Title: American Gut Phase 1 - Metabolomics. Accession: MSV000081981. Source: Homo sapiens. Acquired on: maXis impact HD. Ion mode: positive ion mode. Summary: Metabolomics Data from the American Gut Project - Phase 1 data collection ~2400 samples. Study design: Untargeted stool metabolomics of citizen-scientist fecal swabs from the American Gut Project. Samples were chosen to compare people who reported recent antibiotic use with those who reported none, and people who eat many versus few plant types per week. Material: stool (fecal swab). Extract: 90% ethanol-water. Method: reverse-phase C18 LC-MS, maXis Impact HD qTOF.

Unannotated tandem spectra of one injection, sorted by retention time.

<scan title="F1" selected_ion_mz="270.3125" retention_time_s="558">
<mz>270.315 242.058 101.054 85.098 172.090 230.141 268.267</mz>
<intensity>999 111 108 90 68 53 53</intensity>
</scan>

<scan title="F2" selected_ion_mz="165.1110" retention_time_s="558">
<mz>124.086 165.114 148.089 107.062 83.061 131.072 125.086 125.071 82.063 123.095</mz>
<intensity>999 584 208 92 60 53 51 46 41 39</intensity>
</scan>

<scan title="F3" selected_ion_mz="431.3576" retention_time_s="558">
<mz>98.984 431.352 429.376 429.277 167.071 191.106 163.111 411.364 149.057 428.337</mz>
<intensity>999 537 387 163 155 76 63 58 57 57</intensity>
</scan>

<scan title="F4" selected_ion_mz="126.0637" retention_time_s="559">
<mz>126.065 124.090 84.076 83.058</mz>
<intensity>999 132 72 62</intensity>
</scan>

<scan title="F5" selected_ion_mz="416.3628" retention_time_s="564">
<mz>416.365 151.075 191.106 177.092 150.068 152.078 149.095 178.097 85.100 399.490</mz>
<intensity>999 864 487 282 160 158 77 73 68 62</intensity>
</scan>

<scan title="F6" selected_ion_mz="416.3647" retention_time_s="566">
<mz>416.364 151.075 191.108 152.079 177.094 159.078 414.287 163.117 165.090 206.124</mz>
<intensity>999 599 305 190 121 85 74 63 61 59</intensity>
</scan>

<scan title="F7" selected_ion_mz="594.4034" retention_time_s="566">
<mz>594.405 310.311 592.403 283.261 228.204 592.356 591.407 591.948 332.208 227.199</mz>
<intensity>999 186 140 122 93 91 82 78 73 67</intensity>
</scan>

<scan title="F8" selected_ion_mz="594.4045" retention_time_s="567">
<mz>594.405 591.436 592.430 255.233 227.203 193.167 283.269 583.925 285.017 206.151</mz>
<intensity>999 117 78 65 55 44 44 37 30 25</intensity>
</scan>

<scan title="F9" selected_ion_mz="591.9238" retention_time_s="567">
<mz>227.203 591.922 283.251 255.229 588.894 228.206 311.294 588.552 545.456 252.273</mz>
<intensity>999 649 597 545 506 493 480 467 441 389</intensity>
</scan>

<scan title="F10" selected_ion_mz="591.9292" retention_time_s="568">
<mz>589.388 588.413 255.229 81.066 309.321 283.265 255.208 258.887 396.271 490.501</mz>
<intensity>999 860 799 722 569 492 461 446 415 415</intensity>
</scan>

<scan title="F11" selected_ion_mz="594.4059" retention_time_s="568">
<mz>594.406 227.202 310.308 255.226 591.383 283.270 327.341 520.298 591.921 329.003</mz>
<intensity>999 128 103 82 72 65 52 50 48 45</intensity>
</scan>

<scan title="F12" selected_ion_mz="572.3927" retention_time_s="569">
<mz>572.391 228.210 570.464 527.352 227.200 569.910 570.703 569.445 570.418 557.498</mz>
<intensity>999 87 75 67 63 59 59 56 55 53</intensity>
</scan>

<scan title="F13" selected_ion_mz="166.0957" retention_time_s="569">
<mz>166.098 124.086 125.074 149.073 150.068 151.060 123.090 150.044 84.047 82.066</mz>
<intensity>999 643 91 45 43 32 31 31 29 19</intensity>
</scan>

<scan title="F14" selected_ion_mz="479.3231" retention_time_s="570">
<mz>479.324 98.983 435.353 267.171 436.367 431.347 133.084 177.110 232.905 99.987</mz>
<intensity>999 716 223 186 132 126 80 74 72 63</intensity>
</scan>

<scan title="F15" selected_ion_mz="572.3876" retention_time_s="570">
<mz>572.394 227.199 570.490 569.306 228.205 570.315 172.039 163.145 205.107 435.407</mz>
<intensity>999 226 168 142 139 139 129 110 107 103</intensity>
</scan>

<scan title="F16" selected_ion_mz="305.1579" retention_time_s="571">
<mz>305.156 303.144 130.054 212.244 113.059 91.049 303.305</mz>
<intensity>999 102 75 63 51 32 31</intensity>
</scan>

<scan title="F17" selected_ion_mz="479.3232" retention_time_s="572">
<mz>479.324 98.984 267.172 435.366 311.309 311.139 269.246 177.108 158.126 123.008</mz>
<intensity>999 993 271 265 143 128 100 97 88 82</intensity>
</scan>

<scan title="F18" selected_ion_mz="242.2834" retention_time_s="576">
<mz>242.286 85.103 161.077 89.056 143.083 131.073 183.093</mz>
<intensity>999 104 84 50 45 43 41</intensity>
</scan>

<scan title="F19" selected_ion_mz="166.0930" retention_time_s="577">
<mz>124.087 148.084 125.084 83.059 84.046 120.081 149.071</mz>
<intensity>999 69 64 41 41 36 36</intensity>
</scan>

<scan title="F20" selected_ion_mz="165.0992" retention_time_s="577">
<mz>124.087 149.071 137.103 125.079 123.090 118.056 150.085 137.080 147.092 80.044</mz>
<intensity>999 140 124 104 100 96 96 92 88 84</intensity>
</scan>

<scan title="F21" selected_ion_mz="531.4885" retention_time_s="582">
<mz>531.489 529.366 529.331 340.198 371.095 528.383 322.112 529.406 279.076 180.097</mz>
<intensity>999 132 94 68 68 60 58 54 44 42</intensity>
</scan>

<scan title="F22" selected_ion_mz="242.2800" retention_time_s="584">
<mz>224.116 141.160 203.125 200.082</mz>
<intensity>999 880 523 452</intensity>
</scan>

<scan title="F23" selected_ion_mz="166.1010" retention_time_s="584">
<mz>166.098 124.087 125.080 125.070 149.094 148.087 123.090 148.060 83.062</mz>
<intensity>999 934 106 70 65 40 34 33 30</intensity>
</scan>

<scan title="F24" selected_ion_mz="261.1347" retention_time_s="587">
<mz>90.975 259.107 119.088 120.988 220.105 133.072 245.161 224.023</mz>
<intensity>999 920 815 788 788 762 683 420</intensity>
</scan>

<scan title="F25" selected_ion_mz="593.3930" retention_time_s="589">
<mz>593.395 548.425 310.306 152.048 349.253 420.208 429.304 354.971 479.343 97.068</mz>
<intensity>999 109 101 98 90 90 87 81 81 76</intensity>
</scan>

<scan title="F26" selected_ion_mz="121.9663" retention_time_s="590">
<mz>121.967 82.066</mz>
<intensity>999 421</intensity>
</scan>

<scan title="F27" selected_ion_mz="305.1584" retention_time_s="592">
<mz>305.158 190.005 187.147 130.064 247.124 91.053 212.244 303.145 149.076</mz>
<intensity>999 66 40 39 37 36 31 30 29</intensity>
</scan>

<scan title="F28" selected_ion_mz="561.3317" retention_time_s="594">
<mz>559.380 559.518 126.066 282.282 133.097 222.976 473.292 326.652 559.802 479.286</mz>
<intensity>999 249 176 143 85 82 76 73 73 70</intensity>
</scan>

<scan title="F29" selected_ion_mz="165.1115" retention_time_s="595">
<mz>124.087 165.112 84.045 148.088 147.088 123.094 125.088 108.003 121.969 124.122</mz>
<intensity>999 357 118 91 85 62 60 42 37 33</intensity>
</scan>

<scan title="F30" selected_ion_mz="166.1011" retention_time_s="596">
<mz>166.098 124.087 84.043 125.071 148.084 149.079 109.079</mz>
<intensity>999 865 68 64 63 50 34</intensity>
</scan>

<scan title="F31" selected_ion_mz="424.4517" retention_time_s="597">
<mz>424.454 256.260 190.899 318.992 87.043 99.080 145.935 87.979 82.947 200.201</mz>
<intensity>999 108 87 87 84 84 82 68 66 60</intensity>
</scan>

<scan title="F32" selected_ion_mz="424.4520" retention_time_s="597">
<mz>424.454 90.977 244.853 405.332 172.176 80.948 358.955 378.324 157.108 285.297</mz>
<intensity>999 103 65 64 62 48 43 43 41 41</intensity>
</scan>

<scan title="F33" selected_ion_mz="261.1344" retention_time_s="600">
<mz>261.132 90.978 220.181 148.088 124.088 158.962 174.068 119.084 245.149</mz>
<intensity>999 128 123 100 90 64 59 49 44</intensity>
</scan>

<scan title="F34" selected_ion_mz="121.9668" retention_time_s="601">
<mz>121.966 82.066</mz>
<intensity>999 137</intensity>
</scan>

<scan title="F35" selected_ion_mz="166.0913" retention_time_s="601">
<mz>124.087 125.088 125.077 137.102 124.114 138.068 83.058</mz>
<intensity>999 158 134 47 34 34 31</intensity>
</scan>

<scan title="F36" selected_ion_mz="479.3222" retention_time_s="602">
<mz>479.325 98.984 311.133 436.357 147.054 477.399 100.983 375.908 268.174 242.279</mz>
<intensity>999 69 55 40 30 30 27 27 26 25</intensity>
</scan>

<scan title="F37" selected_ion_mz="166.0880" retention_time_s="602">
<mz>124.086 84.040 120.089 125.092 148.092 123.072</mz>
<intensity>999 96 58 43 40 33</intensity>
</scan>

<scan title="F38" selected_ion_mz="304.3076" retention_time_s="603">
<mz>190.021 276.139 147.021 150.979 90.972 151.012 168.032 194.085 80.948</mz>
<intensity>999 266 221 215 177 152 152 152 133</intensity>
</scan>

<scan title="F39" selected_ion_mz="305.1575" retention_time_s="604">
<mz>305.157 212.238 91.057 303.143 151.015 168.040 190.019 152.144 138.911 265.064</mz>
<intensity>999 389 240 142 123 105 98 95 82 75</intensity>
</scan>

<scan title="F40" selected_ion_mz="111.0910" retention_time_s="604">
<mz>111.093 99.512</mz>
<intensity>999 67</intensity>
</scan>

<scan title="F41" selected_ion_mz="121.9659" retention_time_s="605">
<mz>121.965 122.097 122.068</mz>
<intensity>999 350 111</intensity>
</scan>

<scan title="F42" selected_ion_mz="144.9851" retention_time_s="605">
<mz>121.965 131.962 144.982 85.039</mz>
<intensity>999 303 233 39</intensity>
</scan>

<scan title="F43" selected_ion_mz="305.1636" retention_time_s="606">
<mz>212.238 303.134 151.013 190.019 168.037 122.982 214.245 91.051 191.014 93.062</mz>
<intensity>999 819 666 653 576 410 410 346 346 333</intensity>
</scan>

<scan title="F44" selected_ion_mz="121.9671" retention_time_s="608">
<mz>121.968 105.074</mz>
<intensity>999 70</intensity>
</scan>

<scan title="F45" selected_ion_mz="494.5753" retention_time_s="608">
<mz>226.951 158.956 203.128 101.070 230.953 450.997 412.307 267.171 435.348 492.913</mz>
<intensity>999 674 604 581 558 558 534 488 465 465</intensity>
</scan>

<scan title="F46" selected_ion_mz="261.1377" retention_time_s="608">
<mz>90.979 126.029 104.008 125.097 205.148 177.108 201.074 125.985</mz>
<intensity>999 595 574 553 404 383 383 340</intensity>
</scan>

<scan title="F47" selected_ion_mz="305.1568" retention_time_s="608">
<mz>305.156 212.233 190.019 91.055 303.143 258.011 87.981 275.112 168.035 104.009</mz>
<intensity>999 161 137 90 82 68 62 54 52 46</intensity>
</scan>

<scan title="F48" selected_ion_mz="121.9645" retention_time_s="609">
<mz>121.967 117.053 119.129</mz>
<intensity>999 77 69</intensity>
</scan>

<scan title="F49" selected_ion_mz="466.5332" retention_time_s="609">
<mz>466.535 133.088 221.199 202.085 233.013 90.976 120.089 123.116 222.199 87.976</mz>
<intensity>999 105 105 99 99 91 85 74 66 63</intensity>
</scan>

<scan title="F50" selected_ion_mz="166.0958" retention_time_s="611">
<mz>124.087 166.097 125.088 83.060 149.095 84.046 126.068 85.036 126.094 150.068</mz>
<intensity>999 907 193 86 45 41 41 38 35 35</intensity>
</scan>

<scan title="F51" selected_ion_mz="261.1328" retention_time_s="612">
<mz>261.130 126.027 162.105 124.077 233.093</mz>
<intensity>999 126 88 72 54</intensity>
</scan>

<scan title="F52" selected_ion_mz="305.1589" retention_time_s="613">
<mz>190.020 91.054 303.138 122.028 87.975 155.969 179.064 213.239 212.230</mz>
<intensity>999 945 759 506 400 386 280 253 213</intensity>
</scan>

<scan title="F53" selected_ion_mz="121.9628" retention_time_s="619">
<mz>121.967 99.954 95.061</mz>
<intensity>999 166 138</intensity>
</scan>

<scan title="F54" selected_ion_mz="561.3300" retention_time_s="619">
<mz>559.378 561.329 559.517 559.470 137.134 444.907 472.735 559.297 279.059 488.333</mz>
<intensity>999 511 130 98 60 60 58 58 56 56</intensity>
</scan>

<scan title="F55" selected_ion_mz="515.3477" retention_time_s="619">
<mz>515.355 283.338 355.156 107.966 140.141 282.971 314.988 80.947 311.298 333.183</mz>
<intensity>999 97 97 85 77 74 71 59 59 56</intensity>
</scan>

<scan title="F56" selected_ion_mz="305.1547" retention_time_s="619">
<mz>305.158 212.237 303.145 91.055 191.016 190.020 136.113 155.962 174.111 258.000</mz>
<intensity>999 84 81 59 41 39 33 27 27 27</intensity>
</scan>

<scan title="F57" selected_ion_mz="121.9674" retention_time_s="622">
<mz>121.965 103.956</mz>
<intensity>999 44</intensity>
</scan>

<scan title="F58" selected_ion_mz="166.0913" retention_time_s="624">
<mz>124.087 125.071 150.094 147.071 83.059 149.076 84.043 95.067 150.047 126.053</mz>
<intensity>999 118 63 61 57 43 41 37 37 33</intensity>
</scan>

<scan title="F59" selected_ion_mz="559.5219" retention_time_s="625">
<mz>559.518 557.319 218.926 557.412 557.442 124.084 556.427 396.484 258.891 254.056</mz>
<intensity>999 64 62 55 55 53 52 46 44 43</intensity>
</scan>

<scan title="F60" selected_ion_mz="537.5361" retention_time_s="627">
<mz>282.276 537.542 283.282 299.307 281.297 281.241 87.046 298.973 309.329 300.304</mz>
<intensity>999 849 385 289 217 126 83 77 72 70</intensity>
</scan>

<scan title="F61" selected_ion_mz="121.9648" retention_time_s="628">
<mz>121.966 120.076</mz>
<intensity>999 77</intensity>
</scan>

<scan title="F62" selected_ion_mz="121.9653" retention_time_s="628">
<mz>121.966 98.949</mz>
<intensity>999 78</intensity>
</scan>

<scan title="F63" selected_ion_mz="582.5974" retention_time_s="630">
<mz>537.534 282.284 538.544 299.305 283.285 281.295 539.538 537.487 282.350 389.262</mz>
<intensity>999 930 376 300 152 145 134 127 110 107</intensity>
</scan>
